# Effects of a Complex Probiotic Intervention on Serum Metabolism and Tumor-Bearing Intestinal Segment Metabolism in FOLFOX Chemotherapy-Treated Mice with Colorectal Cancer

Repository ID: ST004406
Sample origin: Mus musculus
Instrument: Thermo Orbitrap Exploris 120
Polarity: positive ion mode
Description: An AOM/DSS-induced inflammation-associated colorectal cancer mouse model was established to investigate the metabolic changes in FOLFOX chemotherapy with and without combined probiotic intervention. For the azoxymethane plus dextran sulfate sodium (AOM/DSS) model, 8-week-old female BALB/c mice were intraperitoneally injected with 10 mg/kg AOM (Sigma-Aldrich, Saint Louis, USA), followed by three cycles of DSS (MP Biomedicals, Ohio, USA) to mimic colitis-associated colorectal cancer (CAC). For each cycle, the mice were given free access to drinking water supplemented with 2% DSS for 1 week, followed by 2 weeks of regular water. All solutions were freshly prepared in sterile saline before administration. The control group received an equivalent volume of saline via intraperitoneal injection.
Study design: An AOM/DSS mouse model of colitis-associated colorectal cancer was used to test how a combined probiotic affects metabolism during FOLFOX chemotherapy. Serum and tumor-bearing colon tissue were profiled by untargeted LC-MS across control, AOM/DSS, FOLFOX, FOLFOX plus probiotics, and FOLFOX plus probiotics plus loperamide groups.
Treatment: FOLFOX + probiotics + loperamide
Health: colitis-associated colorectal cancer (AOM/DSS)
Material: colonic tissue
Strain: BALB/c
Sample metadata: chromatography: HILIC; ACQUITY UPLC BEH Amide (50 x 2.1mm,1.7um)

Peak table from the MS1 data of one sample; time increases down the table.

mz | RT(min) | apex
334.865 | 3.02 | 2.3e5
960.691 | 3.03 | 3.1e6
584.814 | 3.03 | 3.1e6
238.913 | 3.03 | 3.0e6
192.906 | 3.03 | 2.8e6
318.878 | 3.03 | 2.2e6
922.755 | 3.03 | 2.1e6
728.797 | 3.03 | 1.9e6
866.695 | 3.03 | 1.9e6
964.665 | 3.03 | 1.8e6
814.722 | 3.03 | 1.6e6
1060.658 | 3.03 | 1.4e6
815.718 | 3.03 | 1.4e6
140.936 | 3.03 | 1.4e6
826.778 | 3.03 | 1.4e6
388.860 | 3.03 | 1.4e6
716.745 | 3.03 | 1.1e6
1058.668 | 3.03 | 1.1e6
767.720 | 3.03 | 1.1e6
474.803 | 3.03 | 1.1e6
834.689 | 3.03 | 1.0e6
717.740 | 3.03 | 9.9e5
220.901 | 3.03 | 9.9e5
835.685 | 3.03 | 9.9e5
1020.731 | 3.03 | 9.7e5
786.698 | 3.03 | 9.7e5
883.678 | 3.03 | 9.6e5
1062.641 | 3.03 | 9.5e5
715.748 | 3.03 | 9.5e5
804.672 | 3.03 | 9.3e5
176.883 | 3.03 | 8.9e5
912.699 | 3.03 | 8.9e5
166.950 | 3.03 | 8.7e5
514.832 | 3.03 | 8.6e5
737.708 | 3.03 | 8.1e5
376.825 | 3.03 | 8.1e5
416.855 | 3.03 | 8.0e5
610.851 | 3.03 | 8.0e5
320.876 | 3.03 | 7.7e5
785.701 | 3.03 | 7.6e5
924.755 | 3.03 | 7.3e5
983.644 | 3.03 | 7.2e5
432.851 | 3.03 | 6.8e5
933.662 | 3.03 | 6.6e5
534.805 | 3.03 | 6.6e5
294.879 | 3.03 | 6.3e5
696.779 | 3.03 | 5.9e5
784.704 | 3.03 | 5.7e5
837.671 | 3.03 | 5.7e5
80.534 | 3.03 | 5.6e5
572.783 | 3.03 | 5.4e5
669.738 | 3.03 | 5.1e5
74.085 | 3.03 | 4.8e5
390.857 | 3.03 | 4.6e5
1158.633 | 3.03 | 4.6e5
208.013 | 3.03 | 4.5e5
854.657 | 3.03 | 4.4e5
490.834 | 3.03 | 4.3e5
767.230 | 3.03 | 4.3e5
722.727 | 3.03 | 4.2e5
708.828 | 3.03 | 4.1e5
748.763 | 3.03 | 4.1e5
816.215 | 3.03 | 4.1e5
1064.623 | 3.03 | 4.1e5
334.918 | 3.03 | 4.0e5
516.832 | 3.03 | 3.9e5
1102.585 | 3.03 | 3.9e5
712.789 | 3.03 | 3.5e5
1051.603 | 3.03 | 3.5e5
836.184 | 3.03 | 3.4e5
433.844 | 3.03 | 3.4e5
588.811 | 3.03 | 3.3e5
84.971 | 3.03 | 3.1e5
308.849 | 3.03 | 2.8e5
689.710 | 3.03 | 2.7e5
79.990 | 3.03 | 2.6e5
83.224 | 3.03 | 2.3e5
334.872 | 3.04 | 1.2e6
608.718 | 3.04 | 1.1e6
624.749 | 3.04 | 9.8e5
526.772 | 3.04 | 9.1e5
736.713 | 3.04 | 8.4e5
806.657 | 3.04 | 8.2e5
706.695 | 3.04 | 7.2e5
728.761 | 3.04 | 7.0e5
718.733 | 3.04 | 5.4e5
1002.616 | 3.04 | 4.7e5
788.680 | 3.04 | 4.7e5
687.723 | 3.04 | 4.5e5
855.654 | 3.04 | 4.3e5
739.689 | 3.04 | 3.4e5
887.645 | 3.04 | 3.1e5
476.819 | 3.04 | 3.0e5
588.860 | 3.04 | 3.0e5
732.739 | 3.04 | 2.8e5
906.619 | 3.04 | 2.8e5
428.795 | 3.05 | 3.0e6
472.785 | 3.05 | 2.6e6
630.781 | 3.05 | 2.6e6
532.805 | 3.05 | 1.3e6
